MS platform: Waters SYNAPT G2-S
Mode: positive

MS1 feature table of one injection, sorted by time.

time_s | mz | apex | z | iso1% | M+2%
5 | 714.291 | 2.3e2 | - | - | -
6 | 473.126 | 1.8e2 | - | - | -
6 | 545.208 | 1.8e2 | - | - | -
6 | 337.140 | 2.5e2 | - | - | -
6 | 444.172 | 2.8e2 | - | - | -
6 | 154.976 | 2.8e2 | - | - | -
6 | 400.141 | 3.5e2 | - | - | -
7 | 742.303 | 3.6e2 | - | - | -
7 | 104.070 | 2.9e2 | - | - | -
7 | 324.140 | 2.2e2 | - | - | -
7 | 415.144 | 2.9e2 | - | - | -
7 | 545.218 | 2.1e2 | - | - | -
7 | 122.080 | 3.9e2 | - | - | -
7 | 224.092 | 2.2e2 | - | - | -
7 | 99.978 | 2.1e2 | - | - | -
7 | 113.950 | 2.0e2 | - | - | -
7 | 157.975 | 1.6e2 | - | - | -
7 | 281.097 | 2.7e2 | - | - | -
7 | 324.143 | 2.3e2 | - | - | -
8 | 309.041 | 2.9e2 | - | - | -
8 | 233.067 | 2.2e2 | - | - | -
8 | 466.225 | 1.9e2 | - | - | -
8 | 644.266 | 3.2e2 | - | - | -
8 | 167.035 | 3.0e2 | - | - | -
8 | 309.036 | 2.5e2 | - | - | -
8 | 437.098 | 2.2e2 | - | - | -
8 | 414.162 | 1.5e2 | - | - | -
9 | 210.109 | 1.9e2 | - | - | -
9 | 616.260 | 1.4e2 | - | - | -
9 | 346.126 | 3.0e2 | - | - | -
9 | 741.302 | 2.5e2 | - | - | -
9 | 432.156 | 2.0e2 | - | - | -
9 | 401.134 | 3.6e2 | - | - | -
9 | 238.999 | 3.3e2 | - | - | -
9 | 361.120 | 2.8e2 | - | - | -
9 | 275.103 | 2.0e2 | - | - | -
9 | 461.194 | 1.4e2 | - | - | -
9 | 363.159 | 2.7e2 | - | - | -
9 | 338.160 | 2.1e2 | - | - | -
9 | 337.141 | 1.9e2 | - | - | -
